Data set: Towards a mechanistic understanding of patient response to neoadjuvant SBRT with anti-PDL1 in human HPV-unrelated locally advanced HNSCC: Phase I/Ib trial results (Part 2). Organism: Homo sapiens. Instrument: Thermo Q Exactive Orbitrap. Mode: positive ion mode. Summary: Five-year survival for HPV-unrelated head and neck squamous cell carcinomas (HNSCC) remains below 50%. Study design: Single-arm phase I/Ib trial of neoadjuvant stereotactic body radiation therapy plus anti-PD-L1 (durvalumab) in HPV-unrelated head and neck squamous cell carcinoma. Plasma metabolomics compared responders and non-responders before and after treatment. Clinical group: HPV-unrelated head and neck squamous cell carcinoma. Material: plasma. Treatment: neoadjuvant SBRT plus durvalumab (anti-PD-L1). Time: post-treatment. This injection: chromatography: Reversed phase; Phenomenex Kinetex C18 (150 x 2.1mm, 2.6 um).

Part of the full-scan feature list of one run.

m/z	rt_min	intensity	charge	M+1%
526.430	3.13	1.8e3	-	-
482.404	3.13	1.8e3	-	-
336.326	3.13	1.6e3	-	-
113.107	3.13	1.5e3	-	-
110.071	3.14	8.5e3	-	-
252.174	3.14	2.2e3	-	-
231.251	3.14	2.2e3	-	-
226.035	3.14	2.1e3	-	-
93.057	3.14	1.7e3	-	-
140.082	3.15	7.1e4	1	7
179.093	3.15	2.8e4	-	-
122.071	3.15	2.4e4	-	-
163.098	3.15	2.3e4	-	-
136.087	3.15	1.8e4	-	-
138.066	3.15	1.7e4	-	-
161.082	3.15	1.4e4	-	-
149.082	3.15	9.4e3	-	-
120.056	3.15	9.3e3	-	-
152.082	3.15	8.2e3	-	-
132.055	3.15	3.3e3	-	-
118.050	3.15	2.6e3	-	-
742.536	3.15	2.0e3	-	-
132.102	3.16	2.2e3	-	-
380.209	3.16	5.8e3	-	-
382.204	3.16	1.7e3	-	-
732.608	3.18	1.9e3	-	-
150.103	3.19	4.9e3	-	-
193.108	3.19	3.1e3	-	-
109.022	3.19	2.7e3	-	-
140.082	3.20	3.1e4	-	-
179.093	3.20	2.1e4	-	-
70.048	3.20	2.2e3	-	-
774.541	3.20	1.4e3	-	-
520.339	3.21	2.0e5	1	28
542.321	3.21	7.0e4	1	27
310.310	3.21	8.5e3	-	-
362.305	3.21	5.2e3	-	-
558.295	3.21	4.7e3	-	-
676.546	3.21	4.0e3	-	-
727.564	3.21	3.7e3	-	-
139.086	3.21	3.6e3	-	-
822.539	3.21	2.8e3	-	-
184.112	3.21	2.5e3	-	-
144.837	3.21	2.1e3	-	-
790.622	3.21	2.1e3	-	-
288.633	3.21	2.0e3	-	-
215.125	3.21	1.9e3	-	-
79.021	3.21	1.8e3	-	-
502.290	3.21	1.7e3	-	-
526.347	3.21	1.7e3	-	-
807.067	3.23	3.0e3	-	-
240.232	3.23	2.8e3	-	-
771.571	3.23	2.8e3	-	-
227.154	3.23	2.4e3	-	-
144.932	3.23	2.2e3	-	-
545.342	3.23	2.2e3	-	-
87.092	3.23	2.0e3	-	-
103.075	3.23	1.8e3	-	-
89.507	3.23	1.8e3	-	-
143.959	3.23	1.8e3	-	-
81.045	3.23	1.4e5	-	-
140.082	3.23	1.1e5	1	6
113.071	3.23	1.0e5	1	5
99.055	3.23	5.1e4	-	-
163.098	3.23	3.0e4	-	-
95.060	3.23	2.8e4	-	-
122.071	3.23	2.6e4	-	-
98.071	3.23	2.1e4	-	-
76.039	3.23	8.5e3	-	-
152.082	3.23	8.5e3	-	-
148.935	3.23	4.0e3	-	-
135.084	3.23	3.9e3	-	-
86.060	3.23	2.8e3	-	-
443.333	3.23	1.4e3	-	-
178.949	3.24	2.2e3	-	-
213.142	3.24	1.8e3	-	-
723.541	3.25	5.2e3	-	-
792.551	3.25	3.4e3	-	-
770.061	3.25	3.1e3	-	-
791.539	3.25	2.7e3	-	-
818.565	3.25	2.7e3	-	-
602.277	3.25	2.1e3	-	-
133.033	3.25	1.8e3	-	-
135.003	3.25	1.7e3	-	-
810.539	3.25	1.7e3	-	-
582.260	3.25	1.5e3	-	-
132.957	3.25	1.4e3	-	-
79.990	3.26	7.9e3	-	-
122.924	3.26	6.2e3	-	-
785.651	3.26	3.4e3	-	-
862.509	3.26	3.3e3	-	-
110.522	3.26	3.2e3	-	-
766.537	3.26	3.1e3	-	-
767.068	3.26	3.0e3	-	-
842.522	3.26	2.9e3	-	-
183.020	3.26	2.7e3	-	-
829.553	3.26	2.7e3	-	-
783.515	3.26	2.5e3	-	-
880.476	3.26	2.4e3	-	-
106.950	3.26	2.0e3	-	-
201.073	3.26	1.6e3	-	-
818.602	3.26	1.6e3	-	-
185.988	3.26	1.6e3	-	-
468.388	3.26	1.5e3	-	-
214.253	3.26	1.5e3	-	-
121.023	3.26	1.5e3	-	-
375.214	3.27	2.5e3	-	-
188.978	3.27	2.3e3	-	-
99.055	3.28	2.9e4	-	-
98.071	3.28	1.1e4	-	-
798.539	3.28	5.2e3	-	-
213.983	3.29	5.3e3	-	-
343.285	3.29	3.4e3	-	-
838.509	3.30	1.0e4	1	55
182.985	3.30	9.6e3	-	-
840.522	3.30	5.6e3	-	-
148.993	3.30	5.3e3	-	-
112.519	3.30	4.3e3	-	-
796.076	3.30	4.3e3	-	-
730.593	3.30	3.1e3	-	-
172.152	3.30	2.9e3	-	-
226.159	3.30	2.8e3	-	-
813.615	3.30	2.7e3	-	-
138.995	3.30	2.5e3	-	-
610.308	3.30	2.4e3	-	-
145.030	3.30	2.2e3	-	-
184.112	3.30	2.1e3	-	-
123.100	3.30	1.8e3	-	-
496.420	3.30	1.8e3	-	-
643.586	3.30	1.4e3	-	-
742.535	3.30	1.4e3	-	-
129.102	3.30	1.3e3	-	-
124.087	3.31	3.1e5	1	6
80.948	3.31	1.7e5	-	-
105.953	3.31	1.1e5	-	-
121.974	3.31	5.1e4	-	-
82.945	3.31	4.7e4	-	-
90.977	3.31	3.8e4	-	-
100.076	3.31	2.1e4	-	-
236.998	3.31	1.5e4	-	-
132.003	3.31	1.5e4	-	-
138.906	3.31	1.1e4	-	-
203.933	3.31	8.4e3	-	-
96.922	3.31	8.4e3	-	-
158.964	3.31	7.3e3	-	-
116.107	3.31	6.3e3	-	-
600.280	3.31	5.9e3	-	-
240.121	3.31	5.9e3	-	-
79.990	3.31	5.8e3	-	-
140.904	3.31	5.8e3	-	-
90.507	3.31	5.6e3	-	-
162.907	3.31	5.6e3	-	-
429.372	3.31	5.5e3	-	-
179.933	3.31	4.9e3	-	-
250.177	3.31	4.4e3	-	-
743.576	3.31	4.2e3	-	-
98.919	3.31	4.0e3	-	-
216.923	3.31	3.8e3	-	-
196.865	3.31	3.7e3	-	-
258.980	3.31	3.5e3	-	-
163.001	3.31	3.5e3	-	-
198.862	3.31	3.5e3	-	-
231.928	3.31	3.3e3	-	-
755.539	3.31	3.3e3	-	-
119.090	3.31	3.3e3	-	-
788.556	3.31	3.3e3	-	-
790.535	3.31	3.2e3	-	-
184.133	3.31	3.1e3	-	-
261.130	3.31	3.0e3	-	-
205.017	3.31	3.0e3	-	-
394.352	3.31	2.8e3	-	-
848.541	3.31	2.7e3	-	-
164.998	3.31	2.5e3	-	-
793.591	3.31	2.5e3	-	-
212.201	3.31	2.4e3	-	-
225.138	3.31	2.3e3	-	-
799.667	3.31	2.1e3	-	-
268.263	3.31	2.0e3	-	-
550.627	3.31	1.7e3	-	-
113.107	3.31	1.7e3	-	-
144.138	3.31	1.6e3	-	-
98.096	3.31	1.4e3	-	-
769.557	3.32	8.5e3	1	59
107.967	3.32	6.5e3	-	-
258.279	3.32	6.1e3	-	-
767.576	3.32	5.9e3	-	-
781.053	3.32	4.8e3	-	-
140.068	3.32	4.2e3	-	-
797.528	3.32	4.1e3	-	-
155.154	3.32	3.5e3	-	-
808.076	3.32	2.9e3	-	-
181.930	3.32	2.8e3	-	-
190.902	3.32	2.7e3	-	-
867.540	3.32	2.4e3	-	-
224.011	3.32	2.4e3	-	-
400.764	3.32	2.2e3	-	-
151.123	3.32	2.1e3	-	-
856.582	3.32	1.9e3	-	-
784.075	3.32	1.8e3	-	-
93.057	3.32	1.7e3	-	-
81.045	3.33	9.4e4	-	-
99.055	3.33	2.9e4	-	-
174.090	3.33	3.4e3	-	-
79.042	3.33	1.7e3	-	-
184.018	3.33	1.5e3	-	-
100.063	3.34	2.5e4	-	-
71.060	3.34	1.1e4	-	-
768.552	3.34	1.1e4	-	-
108.056	3.34	6.9e3	-	-
154.990	3.34	5.8e3	-	-
72.044	3.34	5.6e3	-	-
172.956	3.34	5.0e3	-	-
85.076	3.34	4.9e3	-	-
68.050	3.34	4.7e3	-	-
121.063	3.34	4.7e3	-	-
359.240	3.34	4.6e3	-	-
753.053	3.34	4.5e3	1	73
735.572	3.34	4.4e3	-	-
248.170	3.34	3.6e3	-	-
741.528	3.34	3.5e3	-	-
96.068	3.34	2.8e3	-	-
795.067	3.34	2.7e3	-	-
770.600	3.34	2.6e3	-	-
430.376	3.34	2.5e3	-	-
145.127	3.34	2.2e3	-	-
864.521	3.34	2.2e3	-	-
482.404	3.34	2.2e3	-	-
759.630	3.34	2.2e3	-	-
812.670	3.34	2.1e3	-	-
144.837	3.34	2.0e3	-	-
102.055	3.34	1.9e3	-	-
141.066	3.34	1.9e3	-	-
214.253	3.34	1.7e3	-	-
602.277	3.34	1.6e3	-	-
204.831	3.34	1.3e3	-	-
132.056	3.34	4.2e3	-	-
771.068	3.34	4.1e3	-	-
152.047	3.34	3.9e3	-	-
231.251	3.34	2.2e3	-	-
191.093	3.34	2.1e3	-	-
789.559	3.34	1.8e3	-	-
186.986	3.34	1.3e3	-	-
140.082	3.35	9.5e4	1	6
179.093	3.35	4.7e4	-	-
163.098	3.35	3.8e4	1	8
122.071	3.35	3.1e4	-	-
136.087	3.35	2.4e4	-	-
98.071	3.35	2.4e4	-	-
138.066	3.35	2.1e4	-	-
161.082	3.35	1.8e4	-	-
124.050	3.35	1.7e4	-	-
137.082	3.35	1.1e4	-	-
120.056	3.35	1.1e4	-	-
152.082	3.35	1.1e4	-	-
149.082	3.35	1.1e4	-	-
148.087	3.35	8.9e3	-	-
175.098	3.35	8.4e3	-	-
134.071	3.35	8.0e3	-	-
135.079	3.35	8.0e3	-	-
160.074	3.35	7.9e3	-	-
72.068	3.35	7.8e3	-	-
218.103	3.35	7.0e3	-	-
165.077	3.35	5.0e3	-	-
167.093	3.35	4.5e3	-	-
150.066	3.35	4.2e3	-	-
202.109	3.35	3.6e3	-	-
206.104	3.35	3.2e3	-	-
111.055	3.35	3.0e3	-	-
116.082	3.35	2.7e3	-	-
173.082	3.35	2.0e3	-	-
366.373	3.36	2.0e4	1	32
865.527	3.36	2.9e3	-	-
740.522	3.37	3.0e3	-	-
226.951	3.37	2.8e3	-	-
172.103	3.37	1.8e3	-	-
468.389	3.37	1.7e3	-	-
526.376	3.37	1.3e3	-	-
104.107	3.38	1.3e4	-	-
195.993	3.38	2.7e3	-	-
86.060	3.38	2.1e3	-	-
215.125	3.38	1.7e3	-	-
325.321	3.39	2.0e4	-	-
139.915	3.39	6.9e3	-	-
225.196	3.39	4.0e3	-	-
136.062	3.39	3.1e3	-	-
130.533	3.39	2.9e3	-	-
103.095	3.39	2.7e3	-	-
228.232	3.39	2.5e3	-	-
144.941	3.39	1.6e3	-	-
132.102	3.40	2.2e3	-	-
195.123	3.40	1.7e3	-	-
106.957	3.41	2.9e3	-	-
230.140	3.41	2.5e3	-	-
201.073	3.41	1.8e3	-	-
103.955	3.41	2.5e5	-	-
310.310	3.41	4.6e4	1	26
110.020	3.41	2.0e4	-	-
71.060	3.41	1.5e4	-	-
213.146	3.41	1.0e4	-	-
131.962	3.41	3.5e3	-	-
87.092	3.41	3.0e3	-	-
282.168	3.41	2.9e3	-	-
185.007	3.41	2.6e3	-	-
79.021	3.41	2.1e3	-	-
123.964	3.42	1.1e4	-	-
226.180	3.42	7.4e3	-	-
368.425	3.42	5.8e3	-	-
305.303	3.42	5.5e3	-	-
360.362	3.42	5.5e3	-	-
744.588	3.42	4.4e3	-	-
746.604	3.42	3.5e3	-	-
299.110	3.42	3.3e3	-	-
468.419	3.42	2.6e3	-	-
231.251	3.42	2.1e3	-	-
173.941	3.42	1.9e3	-	-
364.357	3.42	1.8e3	-	-
213.142	3.42	1.7e3	-	-
89.506	3.42	1.7e3	-	-
162.127	3.42	1.7e3	-	-
522.597	3.42	1.6e3	-	-
123.100	3.42	1.4e3	-	-
103.006	3.42	1.1e3	-	-
783.067	3.43	2.3e3	-	-
550.628	3.44	4.1e3	-	-
137.096	3.44	3.4e3	-	-
148.987	3.44	3.1e3	-	-
145.030	3.44	1.9e3	-	-
770.060	3.44	1.8e3	-	-
178.159	3.45	1.9e3	-	-
144.934	3.45	1.7e3	-	-
145.127	3.46	1.9e3	-	-
112.519	3.46	1.7e3	-	-
172.103	3.46	1.6e3	-	-
81.045	3.46	1.0e5	-	-
99.055	3.46	3.5e4	-	-
84.057	3.46	9.1e3	-	-
197.103	3.46	4.0e3	-	-
172.133	3.46	1.5e3	-	-
638.336	3.47	7.4e4	1	36
724.258	3.47	4.3e4	1	38
369.351	3.47	4.2e4	1	37
621.310	3.47	3.4e4	1	43
643.292	3.47	3.4e4	1	38
666.367	3.47	3.1e4	1	41
136.022	3.47	1.9e4	1	12
160.996	3.47	7.4e3	-	-
796.524	3.47	6.9e3	1	47
601.485	3.47	6.2e3	1	60
684.318	3.47	5.4e3	-	-
796.618	3.47	3.1e3	-	-
120.102	3.47	1.7e3	-	-
296.294	3.48	8.8e4	1	23
171.100	3.48	2.7e4	-	-
158.998	3.48	1.5e4	-	-
104.107	3.48	1.5e4	-	-
769.592	3.48	5.6e3	1	42
158.154	3.48	5.1e3	-	-
200.070	3.48	4.2e3	-	-
160.074	3.48	3.9e3	-	-
694.399	3.48	3.6e3	-	-
326.378	3.48	3.0e3	-	-
172.152	3.48	2.8e3	-	-
268.263	3.48	2.3e3	-	-
145.022	3.48	1.7e3	-	-
85.067	3.48	1.3e3	-	-
336.326	3.49	1.5e4	1	29
81.045	3.51	1.5e5	1	4
99.055	3.51	5.2e4	-	-
100.063	3.51	4.1e4	-	-
85.040	3.51	2.9e4	-	-
98.071	3.51	2.8e4	-	-
122.071	3.51	2.5e4	-	-
71.060	3.51	1.8e4	-	-
72.068	3.51	1.5e4	-	-
108.056	3.51	1.1e4	-	-
96.055	3.51	1.0e4	-	-
134.071	3.51	7.2e3	-	-
135.079	3.51	4.5e3	-	-
200.093	3.51	4.5e3	-	-
202.109	3.51	3.6e3	-	-
147.066	3.51	3.3e3	-	-
150.103	3.51	2.8e3	-	-
180.096	3.51	2.5e3	-	-
151.097	3.51	2.4e3	-	-
178.991	3.52	2.3e3	-	-
94.052	3.53	3.2e3	-	-
173.941	3.53	1.6e3	-	-
224.011	3.53	1.5e3	-	-
137.082	3.53	5.3e3	-	-
171.943	3.53	3.5e3	-	-
133.063	3.53	1.8e3	-	-
123.074	3.53	1.3e3	-	-
212.164	3.54	1.9e3	-	-
185.988	3.55	2.2e3	-	-
226.159	3.55	2.0e3	-	-
132.102	3.55	1.3e3	-	-
610.184	3.56	3.8e4	1	58
214.180	3.56	2.4e3	-	-
798.537	3.56	2.0e3	-	-
790.620	3.56	1.7e3	-	-
